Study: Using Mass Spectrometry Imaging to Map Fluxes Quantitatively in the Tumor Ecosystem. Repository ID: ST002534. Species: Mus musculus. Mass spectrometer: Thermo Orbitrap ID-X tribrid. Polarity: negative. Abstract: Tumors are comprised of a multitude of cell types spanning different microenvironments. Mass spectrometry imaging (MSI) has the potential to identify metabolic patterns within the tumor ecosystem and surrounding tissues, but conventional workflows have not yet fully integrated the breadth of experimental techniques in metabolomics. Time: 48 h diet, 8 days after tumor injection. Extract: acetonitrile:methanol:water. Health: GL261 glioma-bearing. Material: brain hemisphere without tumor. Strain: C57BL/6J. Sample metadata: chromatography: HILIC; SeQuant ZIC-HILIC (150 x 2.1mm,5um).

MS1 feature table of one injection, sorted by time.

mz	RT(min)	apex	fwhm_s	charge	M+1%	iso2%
175.097	1.86	2.4e3	7	-	-	-
79.957	1.86	2.3e3	9	-	-	-
84.009	1.86	1.8e3	5	-	-	-
122.024	1.86	1.8e3	14	-	-	-
187.061	1.86	1.7e3	13	-	-	-
71.014	1.89	2.4e4	5	-	-	-
468.238	1.89	2.3e4	5	-	-	-
471.262	1.89	1.7e4	5	1	22	-
378.241	1.89	1.5e4	5	-	-	-
94.039	1.89	1.5e4	15	-	-	-
481.750	1.89	1.4e4	5	-	-	-
168.024	1.89	1.2e4	9	-	-	-
90.018	1.89	1.1e4	7	-	-	-
101.999	1.89	1.0e4	7	-	-	-
457.246	1.89	9.5e3	5	-	-	-
101.943	1.89	9.4e3	7	-	-	-
485.264	1.89	9.4e3	5	-	-	-
189.034	1.89	9.2e3	5	-	-	-
191.019	1.89	7.7e3	11	-	-	-
101.942	1.89	7.2e3	5	-	-	-
192.056	1.89	7.1e3	25	-	-	-
486.770	1.89	4.9e3	5	-	-	-
470.255	1.89	4.6e3	7	-	-	-
130.931	1.89	4.2e3	7	-	-	-
79.030	1.89	4.2e3	11	-	-	-
488.274	1.89	3.2e3	5	-	-	-
102.056	1.89	2.7e3	25	-	-	-
149.046	1.89	1.9e3	15	-	-	-
218.100	1.92	2.1e4	5	-	-	-
191.055	1.92	1.7e4	5	-	-	-
117.019	1.92	9.8e3	9	-	-	-
189.004	1.92	7.3e3	9	-	-	-
161.009	1.92	5.9e3	9	-	-	-
218.098	1.92	5.7e3	7	-	-	-
130.051	1.92	4.3e3	13	-	-	-
708.680	1.92	3.0e3	9	-	-	-
281.099	1.95	3.0e4	7	-	-	-
166.018	1.95	2.3e4	11	1	19	-
88.040	1.95	1.2e4	9	-	-	-
181.050	1.95	1.0e4	11	-	-	-
104.043	1.95	5.0e3	26	-	-	-
309.112	1.95	3.7e3	9	-	-	-
723.020	1.95	2.7e3	7	-	-	-
132.929	1.95	1.8e3	9	-	-	-
107.053	1.98	6.7e3	13	-	-	-
319.131	1.98	3.6e3	11	-	-	-
106.050	1.98	2.2e3	11	-	-	-
88.040	2.01	3.0e4	11	-	-	-
137.061	2.01	1.8e3	11	-	-	-
92.043	2.10	4.7e3	16	-	-	-
92.056	2.10	2.6e3	5	-	-	-
92.001	2.10	2.1e3	12	-	-	-
274.985	2.10	1.8e3	20	-	-	-
92.039	2.13	9.3e3	20	-	-	-
224.022	2.13	4.2e3	18	-	-	-
74.024	2.13	4.0e3	9	-	-	-
92.012	2.13	4.0e3	14	-	-	-
89.028	2.13	3.8e3	16	-	-	-
89.029	2.13	3.6e3	16	-	-	-
225.026	2.13	2.1e3	18	-	-	-
795.559	2.13	2.0e3	29	-	-	-
91.035	2.13	1.8e3	23	-	-	-
111.020	2.16	2.5e4	5	1	12	14
181.050	2.16	1.9e4	7	-	-	-
92.038	2.16	9.9e3	18	-	-	-
188.052	2.16	7.1e3	16	-	-	-
115.033	2.16	5.7e3	7	-	-	-
92.041	2.16	4.8e3	23	-	-	-
272.989	2.16	4.4e3	11	-	-	-
89.016	2.16	3.1e3	14	-	-	-
91.770	2.16	3.0e3	20	-	-	-
272.983	2.16	2.3e3	12	-	-	-
89.031	2.16	2.2e3	18	-	-	-
91.980	2.16	2.2e3	23	-	-	-
92.088	2.16	2.2e3	25	-	-	-
92.060	2.16	2.1e3	18	-	-	-
92.069	2.16	1.9e3	12	-	-	-
189.055	2.19	3.8e4	16	-	-	-
187.042	2.19	2.8e4	16	-	-	-
193.059	2.19	2.7e4	16	-	-	-
189.049	2.19	2.5e4	18	-	-	-
190.049	2.19	2.2e4	14	-	-	-
90.019	2.19	1.9e4	9	-	-	-
173.494	2.19	1.5e4	16	-	-	-
191.062	2.19	1.2e4	16	-	-	-
114.030	2.19	8.2e3	9	-	-	-
93.035	2.19	6.1e3	18	-	-	-
187.049	2.19	5.1e3	16	-	-	-
270.976	2.19	5.0e3	14	-	-	-
118.031	2.19	4.4e3	9	-	-	-
88.012	2.19	4.2e3	9	-	-	-
791.546	2.19	3.4e3	13	-	-	-
204.068	2.19	2.4e3	16	-	-	-
226.029	2.19	1.8e3	22	-	-	-
344.035	2.19	1.7e3	51	-	-	-
188.045	2.22	1.8e4	20	-	-	-
116.928	2.22	1.6e4	14	-	-	-
173.496	2.22	1.4e4	18	-	-	-
273.986	2.22	1.1e4	14	-	-	-
93.039	2.22	6.7e3	16	-	-	-
92.042	2.22	6.7e3	9	-	-	-
186.045	2.22	6.5e3	14	-	-	-
227.032	2.22	4.7e3	18	-	-	-
89.016	2.22	3.8e3	7	-	-	-
92.044	2.22	3.5e3	24	-	-	-
92.045	2.22	2.6e3	16	-	-	-
89.030	2.22	2.3e3	22	-	-	-
162.068	2.22	1.8e3	9	-	-	-
135.045	2.25	9.0e3	9	-	-	-
74.991	2.25	3.1e3	16	-	-	-
271.979	2.25	2.7e3	11	-	-	-
196.008	2.25	2.6e3	14	-	-	-
771.935	2.28	1.8e3	15	-	-	-
154.947	2.31	1.4e4	13	-	-	-
112.051	2.31	1.0e4	11	-	-	-
79.957	2.31	3.5e3	9	-	-	-
175.025	2.31	3.4e3	9	-	-	-
372.970	2.31	2.9e3	13	-	-	-
294.993	2.31	1.7e3	9	-	-	-
76.969	2.34	2.5e4	18	-	-	-
194.906	2.34	1.4e4	31	-	-	-
111.009	2.34	4.6e3	20	-	-	-
87.045	2.34	2.6e3	7	-	-	-
129.019	2.37	3.5e4	8	1	5	-
91.021	2.37	1.3e4	11	-	-	-
171.024	2.37	1.0e4	11	-	-	-
78.967	2.37	5.2e3	22	-	-	-
151.999	2.37	3.0e3	9	-	-	-
117.928	2.37	2.7e3	11	-	-	-
173.082	2.37	2.0e3	13	-	-	-
116.928	2.40	3.2e4	11	-	-	-
166.054	2.40	3.0e4	9	-	-	-
172.958	2.40	1.4e4	27	-	-	-
130.931	2.40	6.2e3	24	-	-	-
336.899	2.40	4.7e3	13	-	-	-
258.921	2.40	4.2e3	24	-	-	-
293.175	2.40	4.2e3	15	-	-	-
198.954	2.40	4.1e3	24	-	-	-
78.959	2.40	4.1e3	15	-	-	-
272.883	2.40	3.6e3	15	-	-	-
325.967	2.40	3.4e3	11	-	-	-
140.986	2.40	3.3e3	24	-	-	-
235.953	2.40	3.1e3	20	-	-	-
284.268	2.40	3.1e3	19	-	-	-
96.969	2.40	2.3e3	17	-	-	-
474.845	2.40	2.1e3	11	-	-	-
276.931	2.40	2.0e3	11	-	-	-
774.549	2.40	1.9e3	13	-	-	-
95.980	2.43	2.8e4	29	-	-	-
99.009	2.43	9.0e3	13	-	-	-
128.035	2.43	6.7e3	15	-	-	-
187.025	2.43	3.4e3	11	-	-	-
171.139	2.43	3.2e3	27	-	-	-
134.036	2.43	3.1e3	11	-	-	-
114.936	2.43	3.1e3	13	-	-	-
83.014	2.43	2.0e3	9	-	-	-
723.357	2.43	2.0e3	22	-	-	-
403.946	2.43	1.7e3	9	-	-	-
107.036	2.46	1.9e4	7	1	13	-
83.025	2.46	1.2e4	13	-	-	-
111.009	2.46	8.4e3	9	-	-	-
119.035	2.46	7.7e3	15	-	-	-
80.965	2.46	4.5e3	9	-	-	-
102.056	2.46	2.8e3	9	-	-	-
173.082	2.46	2.0e3	14	-	-	-
193.062	2.49	3.6e4	6	-	-	-
190.052	2.49	3.3e4	6	-	-	-
79.957	2.49	1.7e4	16	-	-	-
106.981	2.49	1.5e4	15	-	-	-
191.055	2.49	1.0e4	7	-	-	-
192.059	2.49	9.6e3	9	-	-	-
192.065	2.49	7.5e3	11	-	-	-
187.042	2.49	4.9e3	9	-	-	-
188.045	2.49	4.0e3	15	-	-	-
189.048	2.49	4.0e3	13	-	-	-
93.019	2.49	3.2e3	20	-	-	-
153.001	2.49	3.0e3	13	-	-	-
130.087	2.49	2.6e3	33	-	-	-
135.049	2.52	3.5e4	7	-	-	-
136.052	2.52	2.2e4	7	-	-	-
93.001	2.52	1.8e4	18	-	-	-
88.040	2.52	4.8e3	9	-	-	-
199.024	2.52	1.9e3	11	-	-	-
154.947	2.55	1.4e4	16	-	-	-
101.024	2.55	1.3e4	25	-	-	-
128.035	2.55	1.0e4	7	-	-	-
157.123	2.55	9.8e3	29	-	-	-
75.009	2.55	6.3e3	11	-	-	-
288.072	2.55	5.1e3	7	-	-	-
71.014	2.55	4.8e3	9	-	-	-
179.059	2.55	3.8e3	14	-	-	-
98.025	2.55	3.7e3	27	-	-	-
74.991	2.55	3.6e3	15	-	-	-
293.088	2.55	3.4e3	7	-	-	-
117.929	2.55	3.1e3	33	-	-	-
177.034	2.55	3.0e3	12	-	-	-
334.101	2.55	2.8e3	7	-	-	-
722.345	2.55	2.5e3	35	-	-	-
148.040	2.55	2.4e3	22	-	-	-
320.122	2.55	2.4e3	14	-	-	-
159.030	2.55	2.2e3	16	-	-	-
102.056	2.55	2.2e3	9	-	-	-
90.019	2.55	2.0e3	12	-	-	-
116.928	2.58	3.3e4	33	-	-	-
112.051	2.58	1.8e4	22	-	-	-
104.043	2.58	9.7e3	22	-	-	-
134.042	2.58	5.9e3	14	-	-	-
542.177	2.58	2.8e3	12	-	-	-
99.020	2.58	2.7e3	24	-	-	-
115.076	2.58	2.4e3	76	-	-	-
116.035	2.58	2.3e3	27	-	-	-
138.019	2.58	2.2e3	48	-	-	-
335.104	2.58	1.9e3	18	-	-	-
127.015	2.58	1.9e3	25	-	-	-
112.985	2.61	2.3e4	24	-	-	-
107.035	2.61	1.7e4	16	-	-	-
544.220	2.61	6.5e3	18	-	-	-
134.036	2.61	5.0e3	12	-	-	-
134.053	2.61	4.5e3	12	-	-	-
453.059	2.61	3.3e3	23	-	-	-
134.062	2.61	2.8e3	14	-	-	-
555.169	2.61	2.7e3	11	-	-	-
80.917	2.61	1.8e3	18	-	-	-
191.020	2.64	3.2e4	14	-	-	-
537.202	2.64	1.5e4	12	-	-	-
541.216	2.64	1.2e4	16	-	-	-
99.009	2.64	1.2e4	12	-	-	-
543.216	2.64	9.7e3	14	-	-	-
541.209	2.64	8.1e3	16	-	-	-
124.991	2.64	7.6e3	12	-	-	-
78.967	2.64	6.9e3	21	-	-	-
546.192	2.64	6.6e3	11	1	42	-
78.959	2.64	6.6e3	20	-	-	-
101.061	2.64	5.0e3	56	-	-	-
199.025	2.64	4.8e3	12	-	-	-
560.186	2.64	4.6e3	9	-	-	-
359.125	2.64	4.2e3	16	-	-	-
541.168	2.64	3.9e3	16	-	-	-
315.105	2.64	3.3e3	16	-	-	-
173.009	2.64	2.8e3	14	-	-	-
551.208	2.64	2.6e3	12	-	-	-
326.056	2.64	2.6e3	16	-	-	-
87.003	2.64	2.4e3	33	-	-	-
466.123	2.64	2.2e3	9	-	-	-
312.095	2.67	3.6e4	16	1	9	7
271.106	2.67	2.9e4	16	1	25	17
540.212	2.67	1.8e4	11	-	-	-
543.222	2.67	1.6e4	16	1	57	-
537.197	2.67	1.2e4	12	-	-	-
534.186	2.67	1.2e4	16	-	-	-
542.219	2.67	1.2e4	16	-	-	-
94.979	2.67	1.1e4	7	-	-	-
173.496	2.67	9.9e3	9	-	-	-
536.199	2.67	9.8e3	14	-	-	-
111.009	2.67	9.6e3	12	-	-	-
542.213	2.67	8.5e3	16	-	-	-
329.085	2.67	8.5e3	18	1	15	-
331.128	2.67	7.5e3	18	1	19	28
545.229	2.67	6.7e3	14	-	-	-
334.103	2.67	5.7e3	11	-	-	-
121.041	2.67	5.6e3	16	-	-	-
74.991	2.67	5.3e3	16	-	-	-
147.030	2.67	5.0e3	16	-	-	-
448.038	2.67	4.9e3	23	1	25	-
546.232	2.67	4.7e3	14	1	56	-
302.067	2.67	4.5e3	12	-	-	-
87.045	2.67	3.5e3	20	-	-	-
161.009	2.67	3.4e3	20	-	-	-
447.046	2.67	3.2e3	16	-	-	-
482.252	2.67	3.2e3	11	-	-	-
274.117	2.67	3.1e3	12	-	-	-
307.083	2.67	2.9e3	11	-	-	-
110.046	2.67	2.9e3	16	-	-	-
143.107	2.67	2.9e3	29	-	-	-
316.107	2.67	2.7e3	21	-	-	-
545.188	2.67	2.5e3	7	-	-	-
330.125	2.67	2.1e3	11	-	-	-
95.025	2.67	1.8e3	33	-	-	-
317.112	2.70	1.7e4	16	1	26	-
326.111	2.70	1.6e4	18	1	15	11
129.018	2.70	8.9e3	23	-	-	-
288.072	2.70	8.2e3	14	-	-	-
448.042	2.70	7.6e3	21	1	16	-
135.043	2.70	7.1e3	14	-	-	-
133.051	2.70	7.0e3	20	-	-	-
541.175	2.70	6.4e3	14	-	-	-
404.035	2.70	5.9e3	21	-	-	-
270.103	2.70	5.9e3	16	-	-	-
87.009	2.70	5.7e3	12	-	-	-
175.025	2.70	5.6e3	12	-	-	-
546.188	2.70	5.5e3	18	1	50	-
319.119	2.70	5.4e3	12	-	-	-
123.902	2.70	5.0e3	23	-	-	-
109.042	2.70	4.5e3	7	-	-	-
293.089	2.70	4.3e3	20	1	27	-
134.040	2.70	3.9e3	12	-	-	-
131.035	2.70	3.7e3	12	-	-	-
269.100	2.70	3.6e3	14	-	-	-
316.109	2.70	3.5e3	14	-	-	-
138.054	2.70	3.0e3	16	-	-	-
115.040	2.70	2.6e3	97	-	-	-
477.179	2.70	2.5e3	16	-	-	-
157.016	2.70	2.5e3	11	-	-	-
526.020	2.70	2.4e3	23	-	-	-
766.543	2.70	2.2e3	51	-	-	-
543.180	2.70	2.0e3	12	-	-	-
116.071	2.70	1.7e3	29	-	-	-
96.977	2.73	1.7e4	31	-	-	-
154.947	2.73	1.2e4	11	-	-	-
173.494	2.73	8.8e3	25	-	-	-
131.045	2.73	8.2e3	9	-	-	-
126.987	2.73	4.8e3	5	-	-	-
158.020	2.73	3.7e3	9	-	-	-
171.139	2.73	3.6e3	29	-	-	-
723.024	2.73	3.2e3	25	-	-	-
357.089	2.73	2.3e3	12	-	-	-
154.087	2.73	2.3e3	18	-	-	-
129.056	2.73	2.1e3	18	-	-	-
332.061	2.73	1.7e3	20	-	-	-
132.049	2.76	1.7e4	9	-	-	-
121.029	2.76	6.4e3	46	-	-	-
125.994	2.76	5.2e3	7	-	-	-
93.019	2.76	5.0e3	16	-	-	-
100.053	2.76	4.6e3	9	-	-	-
159.023	2.76	4.2e3	9	-	-	-
404.032	2.76	4.0e3	21	-	-	-
147.030	2.76	3.8e3	15	-	-	-
130.023	2.76	3.7e3	22	-	-	-
140.986	2.76	3.5e3	16	-	-	-
400.148	2.76	2.9e3	18	-	-	-
161.045	2.76	2.6e3	37	-	-	-
372.970	2.76	2.6e3	30	-	-	-
117.056	2.76	2.5e3	23	-	-	-
560.187	2.76	2.2e3	11	-	-	-
409.050	2.76	1.9e3	21	-	-	-
142.051	2.76	1.8e3	27	-	-	-
398.142	2.76	1.7e3	11	-	-	-
166.054	2.79	2.7e4	14	-	-	-
99.009	2.79	1.4e4	9	-	-	-
111.009	2.79	1.1e4	11	-	-	-
77.970	2.79	1.0e4	29	-	-	-
134.036	2.79	5.8e3	24	-	-	-
197.039	2.79	4.0e3	9	-	-	-
145.014	2.79	3.6e3	13	-	-	-
392.088	2.79	2.8e3	13	-	-	-
169.098	2.79	1.8e3	44	-	-	-
76.969	2.82	2.4e4	11	-	-	-
75.009	2.82	7.4e3	16	-	-	-
71.014	2.82	7.3e3	14	-	-	-
102.056	2.82	3.2e3	16	-	-	-
116.934	2.82	2.0e3	35	-	-	-
92.024	2.88	6.9e3	25	-	-	-
91.040	2.88	6.5e3	9	-	-	-
93.019	2.88	3.3e3	7	-	-	-
93.973	2.88	1.9e3	35	-	-	-
106.981	2.91	2.2e4	17	-	-	-
81.953	2.91	4.5e3	20	-	-	-
78.959	2.91	4.3e3	11	-	-	-
139.113	2.91	4.3e3	15	-	-	-
201.110	2.91	3.8e3	10	-	-	-
272.972	2.91	2.7e3	9	-	-	-
122.976	2.91	1.8e3	32	-	-	-
100.555	2.91	1.8e3	15	-	-	-
100.053	2.94	2.0e4	11	-	-	-
194.906	2.94	9.6e3	17	-	-	-
317.019	2.94	6.2e3	13	1	13	-
376.934	2.94	4.6e3	19	-	-	-
121.041	2.94	4.0e3	11	-	-	-
306.943	2.94	4.0e3	13	-	-	-
95.979	2.94	3.3e3	11	-	-	-
96.970	2.94	2.4e3	52	-	-	-
144.030	2.94	1.8e3	17	-	-	-
94.050	2.98	3.4e4	15	-	-	-
130.042	2.98	2.3e4	15	-	-	-
298.957	2.98	1.7e4	17	1	10	10
74.024	2.98	5.5e3	13	-	-	-
94.049	2.98	5.1e3	19	-	-	-
143.108	2.98	2.8e3	62	-	-	-
299.008	2.98	2.6e3	13	-	-	-
336.079	2.98	2.0e3	13	-	-	-
92.033	3.01	2.9e4	12	-	-	-
154.947	3.01	1.5e4	21	-	-	-
172.958	3.01	1.4e4	25	-	-	-
317.018	3.01	9.7e3	15	1	8	-
71.014	3.01	9.5e3	15	1	11	-
119.035	3.01	6.2e3	11	-	-	-
93.019	3.01	3.5e3	8	-	-	-
834.522	3.01	2.8e3	13	-	-	-
333.062	3.01	2.7e3	19	-	-	-
93.047	3.01	2.7e3	11	-	-	-
821.578	3.01	2.2e3	19	-	-	-
143.035	3.04	8.0e3	10	-	-	-
88.040	3.04	4.8e3	12	-	-	-
79.030	3.04	3.6e3	28	-	-	-
100.986	3.04	2.6e3	17	-	-	-
95.980	3.07	3.2e4	24	-	-	-
171.066	3.07	1.2e4	10	-	-	-
113.026	3.07	1.2e4	8	-	-	-
99.045	3.07	2.7e3	21	-	-	-
102.020	3.07	2.5e3	30	-	-	-
